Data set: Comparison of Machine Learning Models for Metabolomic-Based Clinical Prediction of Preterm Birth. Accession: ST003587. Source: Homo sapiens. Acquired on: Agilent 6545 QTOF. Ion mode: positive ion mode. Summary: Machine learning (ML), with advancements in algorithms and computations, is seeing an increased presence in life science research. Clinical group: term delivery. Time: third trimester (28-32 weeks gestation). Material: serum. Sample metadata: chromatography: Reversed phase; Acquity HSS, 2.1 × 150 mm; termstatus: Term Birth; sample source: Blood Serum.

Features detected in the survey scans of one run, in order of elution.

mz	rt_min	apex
446.887	0.83	1.4e3
736.854	0.83	1.1e3
310.912	0.83	1.0e3
600.880	0.83	7.4e2
940.815	0.83	6.6e2
676.858	0.83	6.1e2
854.809	0.83	5.1e2
608.873	0.83	4.8e2
778.835	0.83	4.6e2
710.848	0.83	4.4e2
812.830	0.83	4.1e2
378.899	0.83	1.3e3
668.867	0.83	1.2e3
804.842	0.83	9.0e2
514.873	0.83	7.9e2
174.938	0.83	7.5e2
582.861	0.83	6.8e2
650.848	0.83	6.7e2
106.951	0.83	6.6e2
786.821	0.83	6.5e2
718.836	0.83	5.9e2
364.052	0.84	8.2e2
448.177	0.84	8.0e2
484.053	0.84	2.2e3
692.832	0.84	1.7e3
760.819	0.84	1.4e3
454.203	0.84	1.2e3
558.855	0.84	6.9e2
552.040	0.84	6.1e2
221.019	0.85	2.7e3
488.871	0.85	2.3e3
556.858	0.85	2.0e3
624.845	0.85	1.5e3
422.881	0.85	1.0e3
490.868	0.85	5.8e2
553.167	0.85	1.4e3
354.894	0.85	8.4e2
546.828	0.85	8.0e2
682.803	0.85	7.8e2
614.816	0.85	7.1e2
616.813	0.85	4.8e2
232.897	0.86	1.4e3
410.854	0.86	1.3e3
284.910	0.86	1.1e3
478.842	0.86	9.1e2
412.852	0.86	7.7e2
344.865	0.86	6.3e2
480.839	0.86	5.4e2
234.894	0.86	4.4e2
342.869	0.86	7.8e2
470.811	0.86	4.1e2
274.881	0.87	7.2e2
134.019	0.87	5.5e2
276.878	0.87	5.2e2
206.895	0.87	1.8e3
317.158	0.87	1.2e3
191.040	0.87	9.3e2
402.823	0.87	6.1e2
400.826	0.87	6.0e2
406.038	0.87	4.6e2
208.891	0.88	1.1e3
264.852	0.88	7.7e2
287.243	0.88	6.4e2
225.035	0.88	5.4e2
164.030	0.89	4.7e2
490.651	0.90	4.2e2
383.115	0.90	2.0e3
219.027	0.90	1.4e3
430.695	0.90	8.4e2
189.134	0.90	6.0e2
151.144	0.90	5.1e2
193.154	0.91	1.5e3
314.778	0.91	1.1e3
82.945	0.91	1.1e3
258.817	0.91	1.0e3
129.102	0.91	9.5e2
374.734	0.91	8.4e2
96.922	0.91	8.0e2
432.692	0.91	7.9e2
312.782	0.91	7.3e2
106.086	0.91	6.6e2
378.924	0.91	6.4e2
370.740	0.91	5.3e2
138.906	0.91	5.0e2
496.838	0.91	4.6e2
376.731	0.91	4.3e2
488.653	0.91	4.2e2
272.794	0.91	4.1e2
254.824	0.91	1.7e3
152.023	0.91	9.9e2
376.927	0.91	7.4e2
316.775	0.91	6.9e2
196.865	0.92	1.4e3
198.862	0.92	1.4e3
318.969	0.92	1.2e3
372.736	0.92	1.1e3
137.071	0.92	8.5e2
316.111	0.92	6.3e2
494.841	0.92	5.4e2
256.821	0.92	2.3e3
156.042	0.92	9.4e2
154.059	0.93	1.2e3
173.114	0.93	4.9e2
230.954	0.93	4.5e2
249.107	0.93	4.4e2
200.859	0.93	4.4e2
204.056	0.94	1.8e3
150.112	0.94	1.7e3
160.036	0.94	1.5e3
170.080	0.94	1.5e3
396.008	0.94	6.3e2
177.135	0.94	6.0e2
237.052	0.94	5.6e2
231.044	0.94	4.3e2
263.009	0.94	4.2e2
320.966	0.94	9.8e2
60.056	0.94	6.2e2
398.005	0.94	4.5e2
110.060	0.95	2.2e3
134.118	0.95	1.9e3
261.011	0.95	1.2e3
100.112	0.95	1.1e3
176.128	0.95	1.0e3
166.085	0.96	1.6e3
365.300	0.96	1.1e3
169.058	0.96	9.5e2
185.099	0.96	4.6e2
168.101	0.96	4.0e2
302.131	0.96	2.6e3
143.118	0.96	9.5e2
234.170	0.96	8.8e2
162.051	0.96	4.8e2
293.243	0.96	4.4e2
188.128	0.97	1.7e3
218.175	0.97	1.2e3
208.070	0.97	1.0e3
208.155	0.97	9.2e2
270.957	0.97	6.8e2
198.113	0.97	6.8e2
439.328	0.97	5.8e2
123.117	0.97	5.7e2
351.275	0.97	4.9e2
397.300	0.97	4.7e2
276.217	0.97	2.7e3
172.133	0.97	2.1e3
203.140	0.97	1.7e3
156.139	0.97	1.5e3
395.302	0.97	1.4e3
190.144	0.97	1.3e3
186.149	0.97	1.2e3
178.086	0.97	9.0e2
215.176	0.97	8.6e2
306.152	0.97	7.5e2
216.160	0.97	7.2e2
138.091	0.97	6.6e2
210.113	0.97	5.7e2
274.089	0.97	5.5e2
98.097	0.97	4.9e2
208.095	0.97	4.8e2
230.063	0.97	4.6e2
263.110	0.98	2.8e3
186.113	0.98	2.3e3
180.101	0.98	2.0e3
241.155	0.98	1.1e3
116.107	0.98	8.9e2
337.146	0.98	7.1e2
328.222	0.98	6.1e2
124.076	0.98	5.5e2
194.118	0.98	4.5e2
172.170	0.98	4.2e2
123.092	0.99	1.4e3
154.085	0.99	7.5e2
157.097	0.99	6.8e2
204.159	0.99	5.5e2
159.028	0.99	2.7e3
291.069	0.99	1.0e3
220.119	0.99	9.4e2
172.041	0.99	6.8e2
147.077	1.00	2.2e3
120.066	1.00	1.2e3
291.105	1.00	1.1e3
261.017	1.00	7.4e2
247.078	1.00	6.8e2
252.108	1.00	4.5e2
224.090	1.00	4.2e2
192.123	1.00	4.9e2
136.112	1.00	4.5e2
214.072	1.01	2.5e3
102.127	1.01	2.4e3
186.074	1.01	1.4e3
219.084	1.01	7.3e2
205.067	1.01	6.5e2
282.119	1.01	6.4e2
320.157	1.01	6.4e2
148.097	1.01	2.5e3
136.076	1.01	8.9e2
70.065	1.01	8.7e2
146.092	1.01	7.9e2
232.118	1.01	7.9e2
90.055	1.01	6.5e2
129.066	1.01	6.0e2
148.060	1.01	5.2e2
162.076	1.01	4.5e2
102.055	1.01	4.0e2
198.074	1.02	1.7e3
262.129	1.02	1.0e3
213.123	1.02	8.1e2
126.055	1.02	7.4e2
209.090	1.02	7.1e2
196.096	1.02	5.8e2
217.121	1.02	4.9e2
205.048	1.02	2.4e3
174.113	1.02	7.9e2
187.109	1.02	7.0e2
133.032	1.02	6.6e2
165.056	1.02	6.1e2
173.042	1.02	5.2e2
176.102	1.02	4.2e2
229.119	1.03	9.1e2
260.113	1.03	8.7e2
240.084	1.03	8.6e2
142.048	1.03	7.4e2
217.069	1.03	7.1e2
284.169	1.03	6.7e2
152.070	1.03	7.9e2
188.092	1.03	7.3e2
224.128	1.03	4.3e2
137.046	1.04	2.8e3
150.058	1.04	2.4e3
127.048	1.04	1.7e3
261.094	1.04	8.7e2
202.108	1.04	7.8e2
172.096	1.04	6.1e2
146.081	1.05	9.1e2
190.107	1.05	8.3e2
104.071	1.05	5.9e2
204.124	1.05	5.6e2
216.098	1.05	4.3e2
218.103	1.05	2.8e3
167.091	1.05	8.5e2
160.098	1.05	5.8e2
219.103	1.05	4.1e2
231.084	1.06	1.3e3
140.032	1.06	8.9e2
128.071	1.06	8.4e2
192.087	1.06	8.2e2
184.058	1.06	7.0e2
245.099	1.06	2.3e3
134.027	1.07	4.8e2
131.053	1.10	4.3e2
100.076	1.10	5.8e2
93.055	1.10	4.7e2
152.032	1.11	7.2e2
90.091	1.11	5.2e2
98.984	1.12	1.6e3
175.048	1.12	4.5e2
294.154	1.12	4.2e2
96.044	1.12	4.4e2
134.081	1.13	6.0e2
166.978	1.13	4.8e2
157.047	1.13	4.5e2
184.949	1.13	4.2e2
154.047	1.13	1.1e3
182.951	1.13	1.1e3
172.956	1.14	7.9e2
131.930	1.15	1.7e3
81.010	1.15	1.1e3
224.937	1.15	4.9e2
156.036	1.15	1.8e3
229.066	1.15	1.6e3
223.049	1.15	1.3e3
213.037	1.15	7.8e2
147.031	1.15	5.2e2
176.550	1.15	4.9e2
103.023	1.16	2.7e3
209.060	1.16	2.4e3
158.047	1.16	1.3e3
120.014	1.16	8.3e2
133.927	1.16	6.8e2
104.040	1.17	1.4e3
193.997	1.17	1.1e3
112.991	1.17	1.2e3
85.498	1.18	8.8e2
286.044	1.18	8.1e2
169.990	1.18	4.3e2
214.073	1.18	4.5e2
94.504	1.19	1.8e3
215.070	1.19	1.6e3
202.060	1.19	6.9e2
136.048	1.20	9.5e2
157.083	1.20	5.4e2
289.020	1.20	4.5e2
66.005	1.20	1.8e3
88.018	1.20	4.2e2
161.030	1.20	4.2e2
72.937	1.21	1.6e3
191.972	1.21	9.2e2
137.019	1.21	8.2e2
244.994	1.21	4.5e2
122.964	1.21	4.3e2
198.990	1.21	4.1e2
163.018	1.21	4.1e2
86.518	1.21	2.0e3
188.000	1.21	1.4e3
158.963	1.21	1.1e3
132.004	1.21	6.8e2
191.053	1.22	1.8e3
205.047	1.22	7.7e2
214.141	1.23	2.6e3
149.046	1.23	2.1e3
313.080	1.23	1.3e3
251.043	1.23	7.2e2
325.111	1.23	1.6e3
167.091	1.23	1.3e3
186.074	1.23	1.1e3
196.042	1.23	8.7e2
391.076	1.23	4.9e2
284.169	1.24	1.3e3
186.112	1.24	1.3e3
299.029	1.24	1.1e3
219.097	1.24	8.0e2
170.117	1.24	6.0e2
200.091	1.24	5.8e2
278.645	1.24	4.9e2
351.275	1.24	4.3e2
186.087	1.24	2.4e3
199.117	1.24	2.3e3
302.120	1.24	1.7e3
153.040	1.24	1.7e3
293.243	1.24	1.6e3
190.143	1.24	1.5e3
148.097	1.24	1.4e3
184.096	1.24	1.4e3
217.068	1.24	1.4e3
395.302	1.24	1.3e3
143.032	1.24	1.2e3
287.651	1.24	1.2e3
104.053	1.24	1.1e3
100.076	1.24	1.1e3
254.125	1.24	1.0e3
149.080	1.24	9.7e2
144.102	1.24	9.0e2
267.058	1.24	7.1e2
205.068	1.24	7.0e2
234.098	1.24	6.3e2
439.328	1.24	6.3e2
84.044	1.24	6.2e2
152.107	1.24	5.8e2
248.112	1.24	5.7e2
348.164	1.24	5.2e2
98.096	1.24	5.2e2
267.169	1.24	5.1e2
114.055	1.24	4.9e2
130.526	1.24	4.6e2
293.170	1.24	4.5e2
275.121	1.24	4.4e2
142.122	1.24	4.3e2
318.118	1.25	2.9e3
102.091	1.25	2.7e3
91.054	1.25	2.6e3
215.175	1.25	2.6e3
186.149	1.25	2.5e3
188.128	1.25	2.4e3
89.070	1.25	1.9e3
268.140	1.25	1.6e3
344.133	1.25	1.6e3
218.103	1.25	1.6e3
116.106	1.25	1.6e3
176.092	1.25	1.4e3
139.075	1.25	1.3e3
236.999	1.25	1.3e3
298.184	1.25	1.2e3
125.071	1.25	1.2e3
166.086	1.25	9.8e2
96.044	1.25	9.8e2
152.070	1.25	9.0e2
318.079	1.25	8.7e2
234.169	1.25	8.0e2
110.070	1.25	7.7e2
172.169	1.25	7.1e2
307.186	1.25	6.3e2
204.159	1.25	6.3e2
175.114	1.25	6.3e2
146.118	1.25	6.0e2
200.127	1.25	5.7e2
259.128	1.25	5.6e2
450.159	1.25	5.5e2
315.189	1.25	5.4e2
234.133	1.25	5.3e2
185.165	1.25	5.1e2
230.064	1.25	5.0e2
299.194	1.25	4.8e2
574.292	1.25	4.6e2
122.096	1.25	4.3e2
252.987	1.25	4.2e2
143.117	1.26	2.7e3
124.086	1.26	2.5e3
95.049	1.26	2.2e3
218.175	1.26	1.9e3
200.164	1.26	1.5e3
